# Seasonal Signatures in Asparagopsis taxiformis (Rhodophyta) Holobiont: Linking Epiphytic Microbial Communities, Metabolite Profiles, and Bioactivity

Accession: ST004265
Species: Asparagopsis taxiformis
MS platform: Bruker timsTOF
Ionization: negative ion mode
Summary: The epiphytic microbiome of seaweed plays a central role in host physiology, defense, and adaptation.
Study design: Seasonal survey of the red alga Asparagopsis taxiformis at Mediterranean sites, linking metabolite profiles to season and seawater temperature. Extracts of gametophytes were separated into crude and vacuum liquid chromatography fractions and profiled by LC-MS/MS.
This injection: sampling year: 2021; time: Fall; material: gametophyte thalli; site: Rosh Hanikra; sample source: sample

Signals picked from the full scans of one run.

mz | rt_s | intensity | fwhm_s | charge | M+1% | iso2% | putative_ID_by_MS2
142.9175 | 30 | 7.0e3 | 11 | - | - | - |
140.9193 | 30 | 6.7e3 | 11 | - | - | - |
135.0301 | 30 | 5.6e3 | 10 | - | - | - |
118.9115 | 30 | 4.2e3 | 9 | - | - | - |
117.0194 | 30 | 3.6e3 | 7 | - | - | - |
210.8876 | 30 | 3.4e3 | 8 | - | - | - |
181.0541 | 32 | 1.3e5 | 6 | 1 | 7 | - |
310.8074 | 32 | 1.2e4 | 6 | - | - | - |
101.0609 | 32 | 9.1e3 | 7 | - | - | - |
155.0713 | 32 | 6.0e3 | 7 | - | - | - |
115.0764 | 32 | 5.9e3 | 7 | - | - | - |
195.0695 | 32 | 5.7e3 | 5 | - | - | - |
161.1004 | 32 | 2.5e3 | 7 | - | - | - |
224.9065 | 32 | 2.3e3 | 13 | - | - | - |
134.9733 | 34 | 2.9e3 | 8 | - | - | - |
122.9676 | 35 | 5.2e3 | 32 | - | - | - |
409.9482 | 35 | 3.7e3 | 11 | - | - | - |
140.9782 | 35 | 2.9e3 | 12 | - | - | - |
400.8680 | 46 | 3.8e3 | 47 | - | - | - |
334.8964 | 47 | 4.7e3 | 57 | - | - | - |
312.9143 | 48 | 3.1e3 | 49 | - | - | - |
258.8439 | 54 | 3.8e3 | 31 | - | - | - |
201.0255 | 84 | 2.6e3 | 173 | - | - | - |
156.9432 | 97 | 2.4e3 | 314 | - | - | - |
217.0032 | 100 | 9.5e3 | 158 | - | - | - |
194.9060 | 246 | 5.9e3 | 347 | - | - | - |
288.8873 | 246 | 3.5e3 | 142 | - | - | - |
222.9151 | 256 | 6.0e3 | 337 | - | - | - |
420.1876 | 257 | 3.8e3 | 7 | - | - | - |
328.8800 | 259 | 5.1e3 | 234 | - | - | - |
394.8511 | 265 | 5.1e3 | 117 | - | - | - |
144.9755 | 274 | 4.9e3 | 128 | - | - | - |
500.8153 | 275 | 2.4e3 | 109 | - | - | - |
257.1395 | 283 | 5.3e3 | 12 | - | - | - |
143.1076 | 283 | 3.0e3 | 25 | - | - | - |
225.1133 | 283 | 2.7e3 | 13 | - | - | - |
291.8961 | 287 | 2.2e3 | 107 | - | - | - |
242.1763 | 288 | 3.8e3 | 10 | - | - | - |
253.1447 | 291 | 3.8e3 | 12 | - | - | - |
209.1548 | 291 | 2.8e3 | 12 | - | - | - |
236.0965 | 298 | 1.3e4 | 8 | - | - | - |
181.1346 | 304 | 1.7e5 | 9 | 1 | 11 | - |
154.1238 | 304 | 2.6e3 | 9 | - | - | - |
299.0447 | 307 | 2.4e3 | 33 | - | - | - |
335.0516 | 311 | 5.4e4 | 7 | 1 | 13 | - |
379.0412 | 311 | 3.9e4 | 7 | 1 | 17 | - |
261.0597 | 316 | 5.3e3 | 27 | - | - | - |
240.0790 | 316 | 3.7e3 | 34 | - | - | - |
333.1459 | 320 | 2.6e3 | 10 | - | - | - |
221.0673 | 321 | 4.3e3 | 27 | - | - | - |
287.1866 | 322 | 4.5e3 | 11 | - | - | - |
540.5436 | 322 | 3.7e3 | 6 | - | - | - |
301.0522 | 322 | 2.7e3 | 22 | - | - | - |
239.0778 | 323 | 2.4e4 | 32 | - | - | - |
538.5449 | 323 | 3.8e3 | 7 | - | - | - |
440.1818 | 325 | 7.7e3 | 10 | 1 | 31 | - |
418.1998 | 326 | 1.4e5 | 9 | 1 | 26 | 3 |
480.1745 | 326 | 3.5e3 | 9 | - | - | - |
157.1236 | 327 | 2.0e4 | 9 | 1 | 10 | - |
293.1761 | 329 | 1.3e5 | 6 | 1 | 20 | 3 | C17H25O4-
236.1056 | 329 | 4.2e4 | 6 | 1 | 15 | - |
221.1547 | 329 | 2.3e4 | 6 | 1 | 17 | - |
220.1471 | 329 | 1.1e4 | 8 | - | - | - |
315.1582 | 329 | 8.3e3 | 6 | - | - | - |
355.1506 | 329 | 5.1e3 | 6 | - | - | - |
461.1148 | 329 | 3.8e3 | 6 | - | - | - |
421.1226 | 329 | 2.6e3 | 5 | - | - | - |
377.1583 | 329 | 2.5e3 | 6 | - | - | - |
567.0802 | 329 | 2.5e3 | 5 | - | - | - |
527.0866 | 329 | 2.4e3 | 5 | - | - | - |
309.1712 | 332 | 6.7e3 | 14 | - | - | - |
277.1813 | 333 | 1.8e4 | 8 | 1 | 18 | - |
195.1393 | 343 | 3.3e3 | 9 | - | - | - |
271.1012 | 344 | 1.3e4 | 7 | 1 | 12 | - |
167.1442 | 344 | 2.5e3 | 7 | - | - | - |
243.1605 | 345 | 2.8e3 | 8 | - | - | - |
350.8706 | 346 | 3.8e3 | 71 | - | - | - |
219.1391 | 348 | 1.1e5 | 8 | 1 | 15 | 2 |
172.9431 | 349 | 4.6e3 | 8 | - | - | - |
170.9451 | 349 | 4.0e3 | 8 | - | - | - |
100.9858 | 351 | 5.3e3 | 68 | - | - | - |
151.1128 | 352 | 5.2e3 | 7 | - | - | - |
179.1078 | 352 | 3.3e3 | 7 | - | - | - |
244.9061 | 353 | 3.6e3 | 73 | - | - | - |
400.8682 | 357 | 1.4e4 | 68 | - | - | - |
270.9427 | 357 | 2.6e3 | 259 | - | - | - |
195.1390 | 360 | 1.5e4 | 7 | - | - | - |
334.8965 | 360 | 1.5e4 | 125 | - | - | - |
239.1290 | 360 | 4.6e3 | 8 | - | - | - |
310.8780 | 360 | 3.6e3 | 171 | - | - | - |
171.1390 | 362 | 2.3e4 | 7 | 1 | 10 | - |
307.1917 | 362 | 2.4e3 | 16 | - | - | - |
185.1545 | 362 | 2.2e3 | 6 | - | - | - |
255.1608 | 363 | 3.1e3 | 11 | - | - | - |
301.2384 | 366 | 4.0e3 | 13 | - | - | - |
456.8347 | 366 | 2.3e3 | 70 | - | - | - |
218.9314 | 367 | 1.4e5 | 7 | 1 | 6 | - |
209.1548 | 367 | 4.8e3 | 11 | - | - | - |
233.1914 | 368 | 3.7e3 | 7 | - | - | - |
211.1708 | 368 | 3.1e3 | 6 | - | - | - |
277.1812 | 369 | 2.7e5 | 7 | 1 | 18 | 2 |
299.1634 | 369 | 3.2e3 | 8 | - | - | - |
312.9144 | 371 | 7.1e3 | 220 | - | - | - |
140.9782 | 371 | 4.4e3 | 198 | - | - | - |
664.7343 | 371 | 2.9e3 | 7 | - | - | - |
662.7358 | 372 | 2.5e3 | 4 | - | - | - |
666.7311 | 372 | 2.2e3 | 4 | - | - | - |
206.1551 | 373 | 5.6e3 | 7 | - | - | - |
416.8421 | 374 | 3.6e3 | 68 | - | - | - |
277.1447 | 376 | 1.9e4 | 6 | - | - | - |
205.1600 | 376 | 4.1e3 | 5 | - | - | - |
506.8324 | 376 | 4.0e3 | 67 | - | - | - |
235.1216 | 377 | 3.3e4 | 6 | 1 | 18 | - |
221.1549 | 377 | 2.0e4 | 6 | 1 | 14 | - |
292.1920 | 377 | 1.4e4 | 6 | 1 | 21 | - | C17H26NO3-
206.9501 | 377 | 1.2e4 | 217 | - | - | - |
352.2132 | 377 | 3.5e3 | 6 | - | - | - |
122.9677 | 378 | 9.2e3 | 220 | - | - | - |
204.9134 | 378 | 4.0e3 | 201 | - | - | - |
313.1807 | 378 | 2.2e3 | 5 | - | - | - |
269.2125 | 380 | 3.5e3 | 12 | - | - | - |
223.0286 | 381 | 9.3e3 | 6 | - | - | - |
239.0598 | 382 | 4.0e3 | 6 | - | - | - |
315.2544 | 383 | 3.0e4 | 8 | 1 | 20 | - |
337.2366 | 383 | 4.1e3 | 8 | - | - | - |
440.8604 | 387 | 6.1e3 | 73 | - | - | - |
162.9601 | 387 | 3.9e3 | 215 | - | - | - |
188.9395 | 388 | 2.6e4 | 231 | - | - | - |
294.9040 | 388 | 1.3e4 | 211 | - | - | - |
223.1341 | 388 | 1.1e4 | 5 | - | - | - | C13H19O3-
211.1706 | 388 | 4.0e3 | 8 | - | - | - |
238.1453 | 390 | 2.3e3 | 4 | - | - | - |
228.9320 | 392 | 1.6e4 | 223 | - | - | - |
185.1551 | 393 | 2.2e3 | 6 | - | - | - |
612.7967 | 394 | 2.4e3 | 67 | - | - | - |
513.0773 | 397 | 2.3e3 | 18 | - | - | - |
771.3381 | 398 | 2.2e4 | 7 | 1 | 45 | 14 |
115.0402 | 398 | 5.5e3 | 8 | - | - | - |
421.1425 | 398 | 4.8e3 | 11 | - | - | - |
447.1667 | 398 | 2.2e3 | 11 | - | - | - |
445.1866 | 400 | 7.1e4 | 7 | 1 | 28 | 6 |
265.1085 | 400 | 2.0e4 | 10 | 1 | 16 | - |
145.0506 | 400 | 1.2e4 | 10 | - | - | - |
425.1579 | 400 | 1.1e4 | 7 | 1 | 24 | - |
297.1529 | 400 | 7.1e3 | 11 | - | - | - |
371.0726 | 400 | 6.4e3 | 7 | - | - | - |
385.1656 | 400 | 5.9e3 | 21 | 1 | 34 | - |
431.1705 | 400 | 3.7e3 | 6 | - | - | - |
350.2336 | 400 | 3.2e3 | 8 | - | - | - |
369.0934 | 400 | 2.8e3 | 6 | - | - | - |
469.1480 | 400 | 2.7e3 | 7 | - | - | - |
467.1689 | 400 | 2.5e3 | 5 | - | - | - |
119.0501 | 400 | 2.4e3 | 7 | - | - | - |
265.1479 | 401 | 1.3e4 | 6 | - | - | - |
343.7750 | 402 | 3.0e3 | 5 | - | - | - |
345.7731 | 402 | 2.7e3 | 5 | - | - | - |
291.1998 | 405 | 1.1e4 | 11 | 1 | 17 | - |
440.8605 | 405 | 5.4e3 | 61 | - | - | - |
211.1339 | 409 | 2.9e5 | 6 | 1 | 12 | 1 | C12H19O3-
167.1440 | 409 | 8.4e4 | 5 | 1 | 12 | - |
154.0634 | 409 | 5.1e4 | 6 | 1 | 9 | - |
109.0659 | 409 | 3.3e3 | 6 | - | - | - |
271.2281 | 409 | 3.1e3 | 9 | - | - | - |
395.2435 | 411 | 9.0e3 | 6 | - | - | - |
323.1500 | 411 | 7.4e3 | 7 | - | - | - |
612.7967 | 411 | 2.5e3 | 51 | - | - | - |
594.9638 | 412 | 4.7e3 | 6 | - | - | - |
269.2124 | 412 | 2.6e3 | 24 | - | - | - |
359.1866 | 413 | 7.0e3 | 7 | - | - | - |
311.1687 | 414 | 2.6e4 | 10 | 1 | 23 | 7 |
268.9472 | 416 | 8.9e3 | 5 | - | - | - |
309.1743 | 417 | 6.5e3 | 6 | - | - | - |
229.1448 | 417 | 4.5e3 | 7 | - | - | - |
305.2159 | 420 | 8.7e3 | 10 | - | - | - |
247.1345 | 420 | 4.8e3 | 7 | - | - | - |
385.1781 | 420 | 3.3e3 | 5 | - | - | - |
318.2179 | 420 | 2.5e3 | 8 | - | - | - |
317.2129 | 421 | 5.0e3 | 9 | - | - | - |
194.9060 | 421 | 3.9e3 | 77 | - | - | - |
199.1706 | 422 | 3.3e5 | 7 | 1 | 13 | 1 |
274.1815 | 422 | 7.4e3 | 7 | - | - | - |
293.2123 | 422 | 3.2e3 | 12 | - | - | - |
144.9756 | 422 | 2.7e3 | 63 | - | - | - |
344.8284 | 423 | 4.2e4 | 7 | 1 | 7 | - |
369.1931 | 423 | 2.4e3 | 5 | - | - | - |
456.8347 | 423 | 2.2e3 | 60 | - | - | - |
225.1499 | 424 | 6.8e3 | 7 | - | - | - |
168.0794 | 424 | 4.9e3 | 7 | - | - | - |
389.2912 | 426 | 3.2e4 | 6 | 1 | 24 | - |
315.2546 | 426 | 1.1e4 | 6 | 1 | 20 | - |
297.2444 | 426 | 8.2e3 | 10 | - | - | - |
411.2736 | 426 | 6.0e3 | 6 | - | - | - |
470.7254 | 426 | 5.1e3 | 7 | - | - | - |
449.3122 | 426 | 4.4e3 | 6 | - | - | - |
433.2557 | 426 | 4.2e3 | 6 | - | - | - |
425.2677 | 426 | 2.5e3 | 5 | - | - | - |
337.2370 | 427 | 3.2e3 | 6 | - | - | - |
467.1065 | 427 | 2.8e3 | 5 | - | - | - |
163.1128 | 428 | 3.6e3 | 12 | - | - | - |
195.1392 | 428 | 3.5e3 | 6 | - | - | - |
